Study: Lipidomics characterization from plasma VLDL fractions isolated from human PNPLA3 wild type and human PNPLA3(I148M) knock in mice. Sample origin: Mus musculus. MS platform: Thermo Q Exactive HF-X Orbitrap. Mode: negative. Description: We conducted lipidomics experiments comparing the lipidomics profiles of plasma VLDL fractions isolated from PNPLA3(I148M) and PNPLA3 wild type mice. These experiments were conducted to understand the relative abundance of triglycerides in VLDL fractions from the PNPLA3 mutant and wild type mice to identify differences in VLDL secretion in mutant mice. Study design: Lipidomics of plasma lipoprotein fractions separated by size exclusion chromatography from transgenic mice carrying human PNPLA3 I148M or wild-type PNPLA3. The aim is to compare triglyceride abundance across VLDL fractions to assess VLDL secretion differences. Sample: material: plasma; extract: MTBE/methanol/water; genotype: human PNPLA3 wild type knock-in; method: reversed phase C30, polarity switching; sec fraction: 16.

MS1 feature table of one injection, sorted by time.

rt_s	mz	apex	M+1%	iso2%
1124	552.942	4.4e4	-	-
1125	287.070	1.1e5	-	-
1125	244.107	6.4e4	-	-
1126	367.907	6.8e4	-	-
1127	317.965	8.7e4	-	-
1127	455.411	8.1e4	-	-
1128	496.483	7.7e4	-	-
1128	510.498	6.4e4	-	-
1128	513.451	5.3e4	-	-
1128	482.466	6.1e4	-	-
1129	439.889	6.2e4	-	-
1130	690.955	1.2e5	-	-
1130	511.474	1.1e5	-	-
1130	207.931	9.5e4	-	-
1130	550.880	8.3e4	-	-
1130	624.860	7.7e4	-	-
1131	266.910	1.0e5	-	-
1131	241.095	8.8e4	-	-
1132	920.952	1.1e5	-	-
1133	262.124	8.4e4	-	-
1133	247.796	8.2e4	-	-
1133	375.164	8.1e4	-	-
1133	374.907	8.0e4	-	-
1133	411.385	6.7e4	-	-
1135	228.905	9.5e4	-	-
1135	231.049	7.5e4	-	-
1136	840.946	9.8e4	-	-
1136	356.901	9.8e4	-	-
1136	292.090	8.2e4	-	-
1136	301.527	7.1e4	-	-
1136	485.420	5.8e4	-	-
1137	249.118	1.0e5	-	-
1137	313.047	8.6e4	-	-
1137	386.130	8.5e4	-	-
1137	346.997	7.9e4	-	-
1137	262.990	7.1e4	-	-
1139	264.934	8.3e4	-	-
1139	253.089	7.2e4	-	-
1141	920.952	8.3e4	-	-
1141	300.082	6.9e4	-	-
1142	772.958	7.5e4	-	-
1142	425.401	6.5e4	-	-
1143	248.831	1.3e5	-	-
1143	248.729	1.1e5	-	-
1143	273.120	1.1e5	-	-
1143	455.411	6.8e4	-	-
1143	239.903	6.0e4	-	-
1143	1029.872	5.4e4	-	-
1144	224.810	1.5e5	-	-
1144	560.876	1.3e5	-	-
1144	355.087	1.2e5	-	-
1144	250.964	7.3e4	-	-
1144	536.864	7.3e4	-	-
1145	509.494	1.9e5	-	-
1145	341.158	5.8e4	-	-
1146	219.098	8.6e4	-	-
1146	428.102	6.6e4	-	-
1146	400.109	5.8e4	-	-
1147	248.827	1.0e5	-	-
1149	743.596	9.2e4	-	-
1150	690.955	1.1e5	-	-
1150	238.932	8.4e4	-	-
1150	266.910	6.8e4	-	-
1150	238.008	6.4e4	-	-
1150	496.483	5.8e4	-	-
1150	498.785	1.3e5	-	-
1150	317.966	9.1e4	-	-
1151	248.730	1.1e5	-	-
1151	439.889	6.3e4	-	-
1151	334.026	5.9e4	-	-
1152	358.087	8.5e4	-	-
1152	484.955	7.5e4	-	-
1153	250.159	1.1e5	-	-
1153	541.483	6.9e4	-	-
1153	483.443	6.9e4	-	-
1154	384.949	1.4e5	-	-
1154	248.831	9.3e4	-	-
1154	278.111	8.8e4	-	-
1154	513.452	7.2e4	-	-
1155	709.647	8.3e4	-	-
1156	301.525	8.8e4	-	-
1156	467.948	8.5e4	-	-
1157	241.095	9.1e4	-	-
1157	249.118	1.1e5	-	-
1157	230.098	9.2e4	-	-
1157	595.568	8.3e4	-	-
1157	731.622	7.8e4	-	-
1158	273.121	8.7e4	-	-
1158	428.964	8.4e4	-	-
1158	719.587	8.2e4	-	-
1159	229.108	5.8e4	-	-
1160	224.809	1.6e5	-	-
1160	538.926	1.1e5	-	-
1160	264.934	8.7e4	-	-
1160	550.945	5.9e4	-	-
1162	203.020	8.5e4	-	-
1162	245.989	5.7e4	-	-
1163	536.929	1.2e5	-	-
1163	639.592	8.3e4	-	-
1163	500.440	8.0e4	-	-
